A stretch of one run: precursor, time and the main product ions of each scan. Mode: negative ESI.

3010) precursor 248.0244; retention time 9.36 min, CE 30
{218.0309, 100.0}
{219.0267, 57.0}
{202.0196, 56.1}
{176.9973, 50.2}
{174.0241, 47.7}
{203.0147, 34.6}
{112.9839, 34.5}
{175.0188, 31.8}
{131.0123, 27.5}
{217.0361, 26.0}

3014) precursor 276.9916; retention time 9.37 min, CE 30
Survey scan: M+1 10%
{192.9897, 100.0}
{131.0123, 61.7}
{145.0283, 34.1}
{130.0165, 24.8}
{144.0309, 12.6}
{233.0425, 12.6}
{212.9960, 6.1}
{232.0475, 5.2}
{146.0108, 5.1}
{259.0391, 4.1}

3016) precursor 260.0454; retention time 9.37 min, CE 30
{130.0166, 100.0}
{129.0198, 60.2}
{131.0123, 27.0}
{217.0358, 25.7}
{243.0307, 11.4}
{218.0309, 10.3}
{216.0385, 8.9}
{242.0347, 8.1}
{260.0464, 7.8}
{154.9915, 7.3}

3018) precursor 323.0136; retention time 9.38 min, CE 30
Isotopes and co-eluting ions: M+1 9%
{198.9982, 100.0}
{219.0048, 67.4}
{239.0098, 26.9}
{178.9927, 14.7}
{78.9581, 11.3}
{195.0301, 7.6}
{53.0308, 7.5}
{263.8870, 7.5}

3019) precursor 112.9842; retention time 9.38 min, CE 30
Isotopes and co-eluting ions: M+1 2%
{68.9943, 100.0}
{112.9848, 4.0}
{70.9822, 3.6}

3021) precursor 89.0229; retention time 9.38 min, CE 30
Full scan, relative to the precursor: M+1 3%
{89.0232, 100.0}
{59.0120, 4.8}
{64.1512, 4.4}
{62.4760, 4.4}
{73.3532, 4.0}
{83.4942, 3.9}
{80.5695, 3.7}

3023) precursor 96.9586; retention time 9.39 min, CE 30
{96.9584, 100.0}
{78.9574, 64.8}
{79.9557, 4.3}

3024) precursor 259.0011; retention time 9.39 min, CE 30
{129.0199, 100.0}
{130.0166, 64.1}
{174.9974, 54.2}
{154.9913, 35.5}
{216.0386, 30.9}
{217.0333, 21.1}
{128.0232, 17.9}
{242.0348, 16.9}
{195.0043, 14.3}
{223.1329, 11.5}

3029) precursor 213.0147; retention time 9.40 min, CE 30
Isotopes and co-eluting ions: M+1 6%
{197.9903, 100.0}
{192.9900, 59.4}
{213.0136, 55.4}
{168.9884, 49.5}
{169.1222, 5.9}
{173.0011, 5.8}
{198.9957, 3.8}
{152.9959, 3.2}
{155.1930, 3.1}
{166.9917, 2.9}

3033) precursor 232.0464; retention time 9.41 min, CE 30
{232.0474, 100.0}
{101.0031, 18.8}
{171.1026, 18.2}
{102.0036, 13.6}
{210.9818, 7.4}
{166.9917, 6.9}
{102.9997, 6.5}
{212.9960, 6.3}
{164.9957, 5.2}
{87.0052, 4.6}

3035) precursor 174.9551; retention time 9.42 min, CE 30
{146.9608, 100.0}
{174.9556, 12.4}
{118.9645, 8.7}
{154.9913, 6.8}
{160.9760, 5.5}

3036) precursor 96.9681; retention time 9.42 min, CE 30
{78.9574, 100.0}
{79.9557, 8.8}

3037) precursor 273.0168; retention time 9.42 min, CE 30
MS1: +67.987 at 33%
{169.0077, 100.0}
{189.0142, 64.6}
{91.0539, 51.3}
{232.9857, 47.1}
{137.0704, 41.9}
{229.1348, 41.5}
{130.0167, 34.4}
{82.0161, 28.1}
{83.0236, 22.1}
{129.0198, 22.1}

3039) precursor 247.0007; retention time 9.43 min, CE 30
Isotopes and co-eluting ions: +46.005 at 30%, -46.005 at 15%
{176.9969, 100.0}
{218.0311, 63.7}
{112.9846, 52.1}
{217.0330, 47.0}
{202.0198, 36.2}
{115.0190, 35.1}
{68.9943, 32.0}
{174.0245, 30.9}
{246.9995, 20.7}
{206.9874, 19.0}

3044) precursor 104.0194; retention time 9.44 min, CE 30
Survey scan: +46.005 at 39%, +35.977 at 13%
{72.0799, 100.0}
{79.1461, 61.7}

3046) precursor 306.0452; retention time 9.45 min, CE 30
{229.1348, 100.0}
{137.0705, 18.3}
{175.0194, 13.8}
{174.0242, 12.2}
{288.0340, 9.4}
{91.0539, 8.2}
{83.0236, 6.5}
{158.0602, 4.2}
{117.0330, 4.2}
{98.0231, 3.5}

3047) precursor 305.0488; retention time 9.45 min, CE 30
{174.0240, 100.0}
{287.0391, 53.8}
{175.0190, 52.6}
{288.0333, 45.0}
{173.0270, 33.7}
{181.0086, 17.9}
{130.0164, 16.4}
{262.0386, 14.0}
{220.9829, 13.9}
{201.0132, 12.9}

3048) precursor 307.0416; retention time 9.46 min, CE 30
{229.1348, 100.0}
{137.0705, 19.8}
{91.0539, 12.5}
{230.1383, 8.7}
{175.0191, 7.8}
{83.0236, 7.0}
{158.0597, 5.1}
{98.0231, 4.8}
{117.0330, 4.1}
{289.0324, 4.0}

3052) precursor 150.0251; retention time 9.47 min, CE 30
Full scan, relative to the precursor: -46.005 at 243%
{105.0160, 100.0}
{104.0197, 58.3}
{131.0123, 27.2}
{130.0153, 21.0}
{128.9948, 10.9}
{78.9987, 9.1}
{68.9943, 9.0}
{52.0397, 8.5}
{102.9987, 7.4}

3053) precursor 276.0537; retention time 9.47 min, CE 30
{131.0122, 100.0}
{192.9897, 83.2}
{130.0166, 68.2}
{145.0283, 44.5}
{144.0312, 29.6}
{232.0471, 21.4}
{233.0421, 15.6}
{129.0198, 9.8}
{212.9960, 7.5}
{231.0482, 7.2}

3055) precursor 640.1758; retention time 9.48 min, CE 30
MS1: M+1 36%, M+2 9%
{306.0779, 100.0}
{143.0444, 64.7}
{272.0872, 62.2}
{254.0774, 42.5}
{128.0344, 38.8}
{160.0055, 30.2}
{179.0449, 29.6}
{210.0891, 23.6}
{288.0663, 16.8}
{177.0328, 11.6}

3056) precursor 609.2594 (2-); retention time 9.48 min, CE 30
{301.0815, 100.0}
{629.3485, 78.5}
{427.2678, 41.1}
{331.0907, 33.3}
{205.0710, 15.1}
{630.3381, 13.8}
{313.0839, 11.6}
{164.0709, 10.5}
{302.0853, 10.4}
{257.0926, 10.0}

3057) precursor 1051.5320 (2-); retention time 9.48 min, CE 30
{890.9678, 100.0}
{890.4637, 91.8}
{243.1099, 89.5}
{875.9505, 65.6}
{875.4570, 60.1}
{891.4473, 47.1}
{1781.9247, 35.5}
{899.4521, 32.4}
{273.1209, 30.5}
{881.9545, 28.9}

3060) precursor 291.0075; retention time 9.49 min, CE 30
{186.9991, 100.0}
{207.0039, 34.0}
{130.0165, 23.6}
{131.0118, 18.9}
{166.9916, 16.9}
{244.0293, 9.9}
{230.9883, 9.8}
{210.9818, 7.9}
{227.0113, 6.9}
{245.0267, 5.7}

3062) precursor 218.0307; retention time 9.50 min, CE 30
{218.0310, 100.0}
{87.0050, 5.3}
{86.0085, 2.7}
{200.0193, 2.3}
{173.0247, 2.3}
{198.9984, 1.8}
{201.0159, 1.5}
{178.9904, 1.4}
{172.0275, 1.4}
{112.9837, 1.1}

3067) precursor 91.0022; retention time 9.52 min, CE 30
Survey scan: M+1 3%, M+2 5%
{70.4032, 100.0}
{62.2816, 27.5}
{74.7401, 22.4}
{58.0807, 21.4}
{72.4973, 21.1}

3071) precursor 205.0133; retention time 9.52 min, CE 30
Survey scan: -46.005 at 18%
{159.0084, 100.0}
{158.0109, 39.5}
{131.0123, 24.5}
{130.0153, 11.6}
{164.9960, 3.9}
{175.0189, 3.4}

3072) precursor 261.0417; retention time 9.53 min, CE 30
{130.0166, 100.0}
{131.0123, 62.7}
{187.0964, 47.3}
{129.0198, 25.7}
{218.0308, 25.0}
{125.0959, 20.3}
{217.0356, 16.3}
{261.0433, 10.3}
{243.0304, 9.5}
{244.0289, 8.1}

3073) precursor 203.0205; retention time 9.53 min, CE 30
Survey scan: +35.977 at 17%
{158.0107, 100.0}
{157.0152, 33.0}
{130.0165, 21.6}
{129.0197, 6.9}
{182.9881, 6.3}
{131.0121, 4.6}
{174.0242, 4.0}
{116.9945, 3.0}

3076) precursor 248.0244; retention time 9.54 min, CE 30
{218.0310, 100.0}
{202.0194, 60.9}
{219.0267, 55.6}
{176.9970, 49.9}
{174.0239, 46.7}
{203.0146, 39.9}
{112.9847, 32.2}
{175.0187, 30.1}
{217.0356, 26.6}
{131.0122, 24.1}

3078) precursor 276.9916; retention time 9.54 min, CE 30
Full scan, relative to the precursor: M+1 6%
{192.9896, 100.0}
{131.0121, 83.3}
{145.0284, 35.2}
{130.0165, 27.2}
{233.0429, 17.3}
{232.0466, 11.8}
{144.0314, 9.1}
{212.9960, 7.6}
{216.9904, 4.5}
{258.0454, 4.0}

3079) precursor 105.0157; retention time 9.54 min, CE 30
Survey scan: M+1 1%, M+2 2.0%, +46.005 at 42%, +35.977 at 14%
{62.2192, 100.0}
{102.3936, 99.6}
{71.7606, 99.2}
{51.9004, 91.1}
{64.2126, 90.8}

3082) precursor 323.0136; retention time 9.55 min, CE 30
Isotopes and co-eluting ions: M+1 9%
{198.9981, 100.0}
{219.0053, 74.6}
{239.0105, 31.4}
{229.1348, 25.7}
{178.9927, 24.0}
{242.9877, 16.1}
{192.9874, 16.0}
{262.9948, 10.7}
{78.9574, 10.4}
{222.9812, 8.8}

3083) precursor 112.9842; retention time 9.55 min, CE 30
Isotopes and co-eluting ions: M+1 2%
{68.9943, 100.0}
{112.9837, 4.1}

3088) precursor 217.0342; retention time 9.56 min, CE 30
{217.0329, 100.0}
{86.0086, 6.0}
{87.0052, 5.5}
{200.0194, 2.9}
{172.0275, 2.0}
{152.9959, 1.8}
{199.0223, 1.7}
{197.0006, 1.6}
{131.0123, 1.5}
{130.0152, 1.3}

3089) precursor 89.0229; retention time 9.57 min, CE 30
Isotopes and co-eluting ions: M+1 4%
{89.0233, 100.0}
{60.9920, 5.4}
{59.0125, 5.0}
{70.3730, 4.8}

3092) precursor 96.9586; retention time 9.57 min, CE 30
{96.9584, 100.0}
{78.9574, 63.5}
{79.9556, 3.9}
{70.7214, 2.8}

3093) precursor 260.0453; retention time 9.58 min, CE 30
{130.0166, 100.0}
{129.0198, 60.9}
{217.0356, 27.1}
{131.0123, 26.9}
{243.0304, 13.2}
{216.0387, 11.1}
{187.0963, 9.1}
{218.0313, 8.8}
{242.0349, 7.7}
{260.0459, 7.4}

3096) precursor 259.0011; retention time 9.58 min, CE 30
{129.0197, 100.0}
{130.0165, 67.3}
{174.9972, 48.4}
{154.9911, 29.0}
{216.0387, 23.4}
{217.0358, 15.5}
{128.0234, 14.3}
{242.0348, 11.6}
{195.0043, 9.0}
{238.9923, 8.4}

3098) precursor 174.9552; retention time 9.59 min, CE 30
{146.9594, 100.0}
{174.9557, 13.1}
{118.9648, 9.1}
{154.9918, 8.1}
{160.9757, 5.1}

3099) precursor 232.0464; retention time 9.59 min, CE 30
{232.0472, 100.0}
{171.1024, 23.6}
{101.0027, 17.6}
{102.0035, 17.1}
{210.9818, 7.8}
{192.9899, 7.6}
{59.0125, 7.5}
{102.9997, 7.0}
{172.1067, 6.7}
{189.0166, 6.3}

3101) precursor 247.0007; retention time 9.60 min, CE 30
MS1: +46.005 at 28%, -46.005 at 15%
{176.9967, 100.0}
{112.9847, 69.4}
{218.0309, 66.0}
{217.0355, 49.9}
{202.0196, 42.1}
{115.0190, 40.5}
{174.0237, 33.5}
{201.0214, 29.2}
{246.9994, 23.7}
{68.9942, 21.4}

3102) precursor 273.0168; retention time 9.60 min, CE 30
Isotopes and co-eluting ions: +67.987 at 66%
{169.0076, 100.0}
{189.0142, 62.8}
{232.9857, 43.7}
{129.0198, 38.3}
{137.0704, 36.1}
{130.0153, 35.5}
{91.0539, 34.7}
{229.1348, 33.3}
{59.0125, 25.8}
{192.9924, 23.1}

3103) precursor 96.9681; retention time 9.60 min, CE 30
{78.9574, 100.0}
{79.9555, 6.9}

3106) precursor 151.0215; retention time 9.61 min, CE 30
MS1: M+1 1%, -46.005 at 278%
{105.0161, 100.0}
{131.0123, 17.2}
{104.0196, 13.4}
{72.9296, 7.1}

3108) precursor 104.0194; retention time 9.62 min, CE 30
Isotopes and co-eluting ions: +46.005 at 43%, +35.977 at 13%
{72.0834, 100.0}
{84.3870, 86.4}
{64.5099, 84.5}
{58.9824, 83.5}
{55.0620, 72.3}
{66.6277, 70.2}

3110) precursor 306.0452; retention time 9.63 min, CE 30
{229.1346, 100.0}
{174.0241, 40.1}
{175.0193, 38.8}
{288.0335, 29.2}
{137.0703, 13.3}
{287.0387, 9.6}
{131.0125, 9.5}
{98.0229, 7.4}
{289.0293, 7.4}
{262.0375, 7.3}

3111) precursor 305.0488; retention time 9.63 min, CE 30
{174.0242, 100.0}
{287.0392, 49.9}
{175.0192, 46.3}
{173.0270, 39.9}
{288.0338, 37.7}
{130.0152, 16.7}
{262.0394, 16.4}
{181.0081, 15.4}
{220.9833, 15.3}
{201.0132, 12.2}

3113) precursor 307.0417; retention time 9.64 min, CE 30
{229.1347, 100.0}
{175.0192, 33.1}
{137.0704, 16.6}
{289.0319, 13.6}
{288.0329, 11.9}
{174.0222, 10.2}
{91.0540, 9.3}
{230.1384, 8.6}
{131.0119, 7.8}
{98.0229, 7.1}

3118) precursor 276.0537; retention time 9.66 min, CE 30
{131.0122, 100.0}
{192.9899, 76.8}
{130.0165, 68.1}
{145.0280, 43.5}
{144.0312, 25.6}
{232.0472, 19.9}
{233.0419, 14.9}
{258.0454, 10.7}
{129.0198, 9.5}
{276.0550, 6.7}

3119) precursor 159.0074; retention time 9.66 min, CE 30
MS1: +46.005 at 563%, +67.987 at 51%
{131.0121, 100.0}
{130.0162, 30.2}
{159.0080, 23.4}
{114.9874, 14.4}
{102.9878, 11.5}
{97.0644, 8.9}
{131.9834, 6.4}
{92.9947, 6.3}
{68.9943, 5.1}
{86.9921, 4.6}

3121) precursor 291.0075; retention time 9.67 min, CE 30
{186.9970, 100.0}
{207.0044, 42.9}
{130.0165, 17.6}
{131.0125, 17.3}
{166.9917, 12.9}
{227.0113, 10.6}
{145.0285, 9.9}
{230.9883, 9.0}
{218.0310, 7.0}
{210.9818, 6.2}

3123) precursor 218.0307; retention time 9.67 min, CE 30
{218.0310, 100.0}
{87.0051, 6.4}
{173.0246, 2.9}
{172.0275, 2.0}
{86.0084, 1.9}
{198.9984, 1.5}
{201.0159, 1.4}
{131.0123, 1.2}
{178.9927, 1.1}
{200.0194, 1.0}

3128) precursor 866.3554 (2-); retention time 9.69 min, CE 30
{813.3488, 100.0}
{145.0603, 41.5}
{814.3350, 36.9}
{857.3605, 35.3}
{398.1695, 33.5}
{693.2375, 30.1}
{240.0613, 29.5}
{795.3257, 24.2}
{663.2455, 24.1}
{210.0518, 23.4}

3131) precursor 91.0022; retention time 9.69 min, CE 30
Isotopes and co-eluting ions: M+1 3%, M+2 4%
{60.8202, 100.0}
{74.6134, 96.4}
{84.4429, 91.6}

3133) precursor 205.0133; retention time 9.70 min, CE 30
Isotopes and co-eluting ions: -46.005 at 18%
{159.0084, 100.0}
{158.0108, 38.6}
{131.0123, 23.9}
{130.0152, 10.6}
{164.9951, 4.2}
{175.0196, 3.3}

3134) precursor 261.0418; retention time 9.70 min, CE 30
{130.0166, 100.0}
{131.0123, 63.5}
{218.0308, 27.6}
{129.0198, 25.3}
{217.0357, 16.9}
{244.0288, 9.7}
{261.0429, 8.9}
{243.0306, 8.7}
{219.0269, 3.6}
{220.9830, 2.3}

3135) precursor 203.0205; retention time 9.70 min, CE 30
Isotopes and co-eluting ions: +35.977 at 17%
{158.0107, 100.0}
{157.0152, 35.4}
{130.0166, 19.8}
{129.0196, 8.1}
{174.0244, 4.4}
{182.9855, 4.4}
{131.0122, 4.1}
{116.9945, 2.9}
{160.0269, 2.4}
{173.0270, 2.4}

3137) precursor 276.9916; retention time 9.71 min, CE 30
{131.0122, 100.0}
{192.9898, 95.8}
{145.0284, 41.0}
{130.0165, 29.3}
{233.0424, 18.9}
{144.0312, 15.3}
{232.0466, 12.4}
{212.9960, 11.4}
{259.0430, 6.9}
{216.9904, 5.6}

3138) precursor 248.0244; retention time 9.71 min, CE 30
{218.0310, 100.0}
{202.0191, 60.6}
{219.0265, 57.2}
{174.0241, 56.4}
{203.0146, 42.0}
{112.9847, 39.4}
{176.9971, 38.8}
{175.0196, 29.0}
{217.0327, 26.7}
{131.0127, 26.1}

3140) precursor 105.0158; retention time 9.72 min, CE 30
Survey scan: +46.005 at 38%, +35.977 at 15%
{71.7594, 100.0}
{64.8558, 56.5}
{103.2739, 55.8}
{90.8022, 54.3}
{53.8928, 50.6}

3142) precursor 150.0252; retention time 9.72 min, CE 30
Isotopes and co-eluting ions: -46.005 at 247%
{105.0157, 100.0}
{104.0197, 54.8}
{131.0123, 25.7}
{130.0167, 17.0}
{126.1173, 8.4}
{92.0057, 8.3}

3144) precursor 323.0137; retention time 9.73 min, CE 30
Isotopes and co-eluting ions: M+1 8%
{198.9984, 100.0}
{219.0052, 79.0}
{239.0098, 24.8}
{178.9904, 17.6}
{78.9574, 13.5}
{242.9913, 11.7}
{192.9899, 10.2}
{282.9779, 10.1}
{222.9813, 8.9}
{56.9537, 6.8}

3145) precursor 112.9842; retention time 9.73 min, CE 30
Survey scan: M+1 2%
{68.9942, 100.0}
{112.9837, 3.9}
{97.7235, 2.9}

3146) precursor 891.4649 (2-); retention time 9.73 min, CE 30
{501.2033, 100.0}
{789.4432, 52.3}
{170.0567, 38.7}
{593.3529, 28.8}
{471.1919, 20.3}
{502.2042, 18.1}
{196.0730, 16.3}
{153.0305, 14.9}
{439.1997, 13.4}
{819.4541, 13.1}

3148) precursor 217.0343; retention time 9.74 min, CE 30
{217.0329, 100.0}
{86.0085, 5.4}
{87.0049, 5.1}
{200.0197, 3.3}
{172.0275, 3.0}
{197.0032, 2.4}
{199.0223, 2.0}
{130.0152, 1.9}
{144.0314, 1.6}
{176.9971, 1.6}

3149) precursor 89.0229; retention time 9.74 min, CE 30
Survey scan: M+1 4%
{89.0233, 100.0}
{59.0125, 5.5}
{72.9313, 4.2}
{67.2155, 4.1}
{53.3753, 4.0}

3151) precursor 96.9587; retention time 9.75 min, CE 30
{96.9584, 100.0}
{78.9574, 67.3}
{79.9556, 4.3}

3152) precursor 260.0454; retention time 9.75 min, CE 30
{130.0167, 100.0}
{129.0199, 58.1}
{131.0123, 28.4}
{217.0329, 26.1}
{243.0309, 13.8}
{216.0384, 10.9}
{218.0307, 9.7}
{260.0464, 7.5}
{242.0349, 7.2}
{154.9910, 5.8}

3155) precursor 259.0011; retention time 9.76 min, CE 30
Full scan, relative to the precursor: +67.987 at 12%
{129.0198, 100.0}
{130.0153, 67.6}
{174.9973, 42.0}
{154.9915, 31.3}
{216.0383, 28.5}
{217.0359, 18.4}
{242.0349, 17.8}
{128.0238, 16.3}
{195.0043, 15.4}
{131.0123, 10.2}

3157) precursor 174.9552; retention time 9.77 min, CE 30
{146.9609, 100.0}
{174.9555, 11.9}
{118.9648, 8.0}
{154.9911, 7.4}
{160.9760, 5.4}
{70.9561, 3.0}

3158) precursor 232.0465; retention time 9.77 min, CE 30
{232.0476, 100.0}
{101.0036, 14.0}
{83.0487, 12.0}
{102.0036, 11.0}
{212.9960, 7.4}
{115.9193, 6.3}
{210.9818, 4.6}
{116.9945, 4.2}
{164.9957, 4.2}
{87.0052, 4.2}

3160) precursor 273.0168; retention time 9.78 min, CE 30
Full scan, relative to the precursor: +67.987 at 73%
{169.0069, 100.0}
{189.0142, 69.1}
{232.9820, 68.0}
{212.9989, 39.8}
{130.0167, 35.8}
{129.0198, 27.3}
{208.9846, 25.3}
{59.0125, 23.4}
{252.9900, 22.4}
{166.9917, 18.2}

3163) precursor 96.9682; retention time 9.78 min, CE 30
{78.9574, 100.0}
{79.9557, 6.7}

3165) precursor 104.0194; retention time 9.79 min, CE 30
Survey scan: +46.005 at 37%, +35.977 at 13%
{72.1130, 100.0}
{62.1546, 71.3}
{72.8469, 71.2}
{81.7238, 69.6}
{97.4894, 68.2}
{57.9997, 63.6}
{89.6391, 58.0}
{52.4589, 56.8}

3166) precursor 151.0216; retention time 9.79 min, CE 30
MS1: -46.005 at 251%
{105.0157, 100.0}
{131.0123, 24.3}
{104.0196, 16.4}
{138.0960, 8.6}
{72.9290, 8.1}
{111.0041, 7.6}

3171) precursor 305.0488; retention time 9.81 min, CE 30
{174.0240, 100.0}
{287.0392, 50.6}
{175.0191, 47.3}
{288.0334, 44.3}
{173.0269, 36.8}
{131.0118, 16.8}
{130.0167, 16.4}
{262.0372, 14.6}
{181.0079, 14.2}
{220.9819, 13.3}

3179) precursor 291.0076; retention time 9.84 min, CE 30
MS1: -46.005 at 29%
{186.9968, 100.0}
{207.0042, 47.1}
{130.0165, 27.4}
{131.0120, 27.3}
{218.0310, 11.8}
{145.0285, 11.7}
{166.9917, 10.9}
{230.9883, 7.9}
{227.0113, 7.6}
{245.0267, 7.1}

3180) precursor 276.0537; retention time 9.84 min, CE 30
{131.0123, 100.0}
{130.0167, 66.9}
{192.9898, 57.1}
{145.0284, 47.3}
{144.0313, 35.4}
{232.0470, 24.9}
{233.0421, 19.8}
{276.0550, 8.2}
{212.9960, 7.8}
{258.0415, 7.2}

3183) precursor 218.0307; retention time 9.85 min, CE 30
{218.0310, 100.0}
{87.0050, 5.7}
{173.0248, 3.0}
{86.0081, 2.6}
{201.0150, 2.1}
{200.0189, 1.9}
{198.9984, 1.8}
{172.0273, 1.8}
{178.9927, 1.2}
{144.0314, 0.8}

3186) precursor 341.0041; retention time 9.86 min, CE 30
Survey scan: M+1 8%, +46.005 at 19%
{216.9903, 100.0}
{236.9969, 55.8}
{257.0027, 14.3}
{260.9797, 8.5}
{330.6631, 6.8}
{321.8110, 6.8}
{280.9838, 6.4}

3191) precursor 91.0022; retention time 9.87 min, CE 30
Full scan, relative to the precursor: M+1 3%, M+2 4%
{71.2393, 100.0}
{72.0921, 42.1}
{55.3429, 40.5}
{60.5923, 39.5}

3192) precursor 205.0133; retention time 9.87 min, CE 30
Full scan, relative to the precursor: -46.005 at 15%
{159.0084, 100.0}
{158.0109, 39.9}
{131.0124, 23.7}
{130.0152, 12.1}
{164.9957, 3.4}
{175.0198, 3.3}
{161.0227, 2.1}

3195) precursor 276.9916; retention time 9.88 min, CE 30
{131.0123, 100.0}
{192.9875, 89.9}
{145.0283, 51.3}
{130.0166, 30.1}
{233.0433, 23.4}
{144.0315, 17.0}
{232.0475, 14.2}
{212.9960, 14.1}
{236.9968, 9.9}
{216.9904, 9.7}

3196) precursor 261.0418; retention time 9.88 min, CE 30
{130.0166, 100.0}
{131.0123, 64.8}
{129.0198, 26.3}
{218.0309, 25.4}
{217.0358, 16.8}
{243.0305, 9.6}
{261.0434, 9.5}
{244.0292, 9.0}
{219.0267, 3.3}
{220.9825, 2.2}

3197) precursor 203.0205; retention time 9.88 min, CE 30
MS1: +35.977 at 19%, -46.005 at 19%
{158.0108, 100.0}
{157.0153, 32.9}
{130.0167, 19.8}
{129.0198, 7.8}
{131.0119, 4.1}
{182.9858, 3.9}
{116.9945, 2.6}
{173.0270, 2.4}
{174.0221, 2.4}

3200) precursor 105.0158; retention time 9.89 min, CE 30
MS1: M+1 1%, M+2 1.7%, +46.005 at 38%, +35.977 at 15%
{70.8140, 100.0}
{63.1532, 64.7}

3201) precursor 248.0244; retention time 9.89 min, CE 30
{218.0309, 100.0}
{202.0197, 73.8}
{219.0268, 57.9}
{174.0242, 50.0}
{203.0147, 39.6}
{175.0191, 33.5}
{131.0119, 29.0}
{176.9970, 25.1}
{217.0338, 25.0}
{112.9848, 19.8}

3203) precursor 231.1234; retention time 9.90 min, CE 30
{171.1024, 100.0}
{231.1251, 88.9}
{169.1224, 41.6}
{59.0126, 19.3}
{210.9833, 18.4}
{213.1137, 16.8}
{190.9915, 14.3}
{182.9855, 10.1}
{130.9910, 9.8}
{172.1046, 9.3}

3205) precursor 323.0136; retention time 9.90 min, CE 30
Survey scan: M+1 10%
{198.9980, 100.0}
{219.0052, 59.5}
{242.9877, 20.6}
{239.0133, 15.6}
{178.9927, 14.9}
{78.9574, 14.7}
{259.0193, 7.8}
{96.9683, 5.6}
{194.9888, 5.5}
{217.8235, 5.4}

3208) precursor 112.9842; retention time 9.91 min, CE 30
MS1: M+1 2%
{68.9942, 100.0}
{112.9848, 4.1}
{71.1060, 4.0}

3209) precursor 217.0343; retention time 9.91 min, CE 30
{217.0329, 100.0}
{86.0085, 6.5}
{87.0048, 5.3}
{172.0270, 3.4}
{200.0182, 3.3}
{199.0223, 1.9}
{176.9949, 1.8}
{130.0167, 1.7}
{152.9959, 1.4}
{144.0314, 1.3}

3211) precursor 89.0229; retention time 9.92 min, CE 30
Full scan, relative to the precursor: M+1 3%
{89.0233, 100.0}
{60.9915, 8.9}
{72.2969, 4.9}
{52.6290, 4.5}
{53.8706, 4.4}
{52.3290, 4.3}

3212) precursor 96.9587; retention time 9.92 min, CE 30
{96.9584, 100.0}
{78.9574, 69.1}
{79.9557, 4.6}

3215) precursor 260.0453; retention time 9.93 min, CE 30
{130.0166, 100.0}
{129.0198, 58.5}
{131.0123, 27.8}
{217.0356, 27.4}
{243.0309, 10.4}
{218.0306, 9.9}
{216.0382, 9.4}
{242.0344, 7.7}
{260.0463, 7.5}
{154.9915, 5.2}

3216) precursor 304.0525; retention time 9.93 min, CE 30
{174.0245, 100.0}
{173.0271, 85.3}
{287.0402, 65.2}
{286.0405, 62.9}
{261.0397, 26.6}
{220.9830, 20.7}
{130.0153, 20.6}
{201.0132, 20.6}
{175.0193, 17.7}
{154.9915, 16.8}

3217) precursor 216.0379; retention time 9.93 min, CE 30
{216.0384, 100.0}
{86.0085, 7.7}
{199.0223, 7.7}
{197.0032, 4.7}
{87.0052, 4.2}
{152.9959, 4.1}
{171.1024, 3.9}
{166.9917, 3.8}
{111.0063, 3.5}
{129.0184, 2.7}

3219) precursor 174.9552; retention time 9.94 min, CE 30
{146.9593, 100.0}
{174.9558, 10.4}
{118.9648, 10.1}
{154.9917, 5.7}
{160.9755, 5.2}
{147.9630, 2.3}

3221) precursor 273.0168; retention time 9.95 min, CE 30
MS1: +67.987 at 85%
{169.0075, 100.0}
{232.9852, 67.9}
{189.0142, 57.0}
{129.0198, 47.8}
{70.9561, 38.4}
{212.9989, 32.0}
{180.9876, 30.6}
{252.9900, 25.7}
{192.9899, 24.4}
{130.0153, 22.9}

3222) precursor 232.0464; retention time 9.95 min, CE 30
{232.0474, 100.0}
{102.0034, 14.6}
{171.1003, 13.0}
{101.0036, 11.1}
{192.9899, 8.0}
{102.9997, 7.9}
{169.1222, 7.5}
{212.9989, 6.1}
{210.9993, 5.8}
{87.0052, 5.8}

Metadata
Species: Homo sapiens
Acquired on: Agilent 6545 QTOF
Sample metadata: extract: 80% methanol; material: breast cancer cells; strain: MDA-MB-231; genotype: KDM2B knockdown (shKDM2B); chromatography: Reversed phase; Agilent InfityLab Poroshell 120 SB-C18 (100 x 2.1mm, 2.7um)
Dataset: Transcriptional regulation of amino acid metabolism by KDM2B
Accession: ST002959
